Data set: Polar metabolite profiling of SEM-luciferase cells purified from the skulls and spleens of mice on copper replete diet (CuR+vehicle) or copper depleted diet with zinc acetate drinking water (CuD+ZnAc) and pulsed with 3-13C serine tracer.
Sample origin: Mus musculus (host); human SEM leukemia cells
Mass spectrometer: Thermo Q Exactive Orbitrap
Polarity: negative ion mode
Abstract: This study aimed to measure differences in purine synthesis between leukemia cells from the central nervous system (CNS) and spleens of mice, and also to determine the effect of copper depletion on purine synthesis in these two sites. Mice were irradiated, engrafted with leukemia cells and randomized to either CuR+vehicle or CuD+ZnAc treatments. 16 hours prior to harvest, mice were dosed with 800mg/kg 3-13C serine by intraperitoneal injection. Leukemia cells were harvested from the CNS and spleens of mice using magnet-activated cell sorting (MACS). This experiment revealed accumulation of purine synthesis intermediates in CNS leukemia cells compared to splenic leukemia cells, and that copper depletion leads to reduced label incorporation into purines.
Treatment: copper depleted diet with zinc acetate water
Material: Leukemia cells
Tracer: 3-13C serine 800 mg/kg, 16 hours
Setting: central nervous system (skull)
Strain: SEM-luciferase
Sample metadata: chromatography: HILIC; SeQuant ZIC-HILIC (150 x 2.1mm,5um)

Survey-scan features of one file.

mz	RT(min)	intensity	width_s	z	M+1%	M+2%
110.991	4.30	1.3e8	17	-	-	-
139.989	4.30	3.6e7	39	1	10	-
87.885	4.30	3.6e7	8	-	-	-
87.883	4.30	2.2e7	15	-	-	-
107.991	4.30	1.8e7	29	-	-	-
306.968	4.30	6.0e6	24	-	-	-
790.943	4.32	9.6e8	61	-	-	-
321.986	4.32	6.2e6	18	-	-	-
87.885	4.36	3.4e7	9	-	-	-
394.945	4.36	2.3e7	86	-	-	-
87.997	4.36	1.1e7	59	-	-	-
394.931	4.36	9.1e6	91	-	-	-
261.996	4.36	7.5e6	31	-	-	-
791.946	4.38	3.4e8	59	1	66	-
397.964	4.38	4.5e7	92	-	-	-
794.940	4.38	2.2e7	53	1	30	-
304.979	4.38	1.1e7	99	-	-	-
87.995	4.38	6.2e6	52	-	-	-
257.872	4.38	5.0e6	9	-	-	-
307.004	4.38	4.7e6	21	-	-	-
156.001	4.38	4.5e6	13	-	-	-
88.105	4.38	4.2e6	41	-	-	-
262.984	4.42	4.1e6	15	-	-	-
258.091	4.46	5.1e6	17	-	-	-
169.992	4.47	2.1e8	17	-	-	-
172.023	4.47	1.4e7	103	-	-	-
139.989	4.49	3.7e7	14	-	-	-
89.024	4.49	1.0e7	5	-	-	-
153.993	4.49	6.5e6	30	-	-	-
261.982	4.51	3.2e7	99	-	-	-
257.960	4.51	5.7e6	100	-	-	-
228.013	4.53	2.9e7	36	1	14	-
269.039	4.53	1.0e7	48	-	-	-
272.003	4.53	8.6e6	39	-	-	-
89.025	4.55	3.5e7	5	-	-	-
154.963	4.55	8.4e6	29	-	-	-
181.992	4.55	5.0e6	27	-	-	-
148.994	4.57	6.5e6	27	-	-	-
178.992	4.59	1.6e7	31	-	-	-
812.924	4.59	1.1e7	62	-	-	-
184.961	4.59	8.2e6	24	-	-	-
167.005	4.59	4.2e6	8	-	-	-
426.938	4.61	2.5e7	36	1	17	13
130.088	4.68	2.8e7	18	1	8	-
147.030	4.68	8.9e6	18	-	-	-
813.927	4.68	4.1e6	65	-	-	-
138.020	4.70	1.6e7	28	1	9	-
908.022	4.72	7.7e6	19	1	40	30
137.105	4.72	7.1e6	19	-	-	-
130.088	4.84	1.6e7	9	-	-	-
416.948	4.88	8.4e6	71	-	-	-
148.044	4.93	2.4e7	18	1	6	5
203.083	4.97	1.1e7	23	1	14	-
187.042	4.97	4.7e6	8	-	-	-
138.986	5.09	1.3e8	22	-	-	-
187.042	5.10	5.9e6	5	-	-	-
89.025	5.14	4.3e7	6	-	-	-
139.989	5.18	7.3e6	22	-	-	-
89.025	5.24	4.9e7	21	1	4	-
177.041	5.26	9.2e6	23	1	8	-
99.009	5.35	9.3e6	7	-	-	-
99.009	5.45	1.4e7	6	-	-	-
190.036	5.45	1.0e7	27	-	-	-
85.030	5.45	6.5e6	21	1	6	-
129.020	5.47	4.9e7	27	1	6	-
142.999	5.47	3.3e7	24	-	-	-
111.009	5.47	1.6e7	14	-	-	-
147.030	5.47	1.1e7	14	-	-	-
586.994	5.47	9.8e6	35	1	25	13
409.044	5.47	5.9e6	20	-	-	-
112.988	5.49	1.6e7	18	1	6	-
145.014	5.51	7.7e6	13	-	-	-
99.009	5.53	1.5e7	7	1	5	-
347.026	5.53	6.2e6	18	-	-	-
173.009	5.55	4.0e7	24	1	8	-
233.031	5.55	2.3e7	33	-	-	-
89.025	5.56	3.7e7	28	-	-	-
138.986	5.56	3.0e7	12	-	-	-
758.971	5.56	1.2e7	71	1	35	19
145.014	5.56	7.7e6	29	-	-	-
391.034	5.58	1.7e7	29	1	15	4
289.038	5.58	9.0e6	22	-	-	-
116.072	5.58	8.3e6	6	-	-	-
330.047	5.58	6.0e6	5	1	10	-
390.038	5.58	4.1e6	21	-	-	-
116.072	5.83	5.4e7	23	-	-	-
111.009	5.83	6.8e6	6	-	-	-
363.997	5.83	4.2e6	40	-	-	-
226.997	5.85	4.7e6	10	1	8	33
362.994	5.89	2.9e7	46	-	-	-
275.014	5.91	2.1e7	80	1	13	5
100.004	5.91	5.3e6	12	-	-	-
365.037	5.97	4.8e6	16	1	13	-
114.056	5.99	9.5e7	23	1	0	-
115.060	5.99	6.0e6	21	1	7	-
254.016	5.99	5.8e6	15	-	-	-
128.036	6.04	8.2e6	9	-	-	-
101.025	6.06	5.3e6	12	-	-	-
119.035	6.12	5.7e6	14	1	6	-
364.992	6.14	1.6e8	15	1	15	9
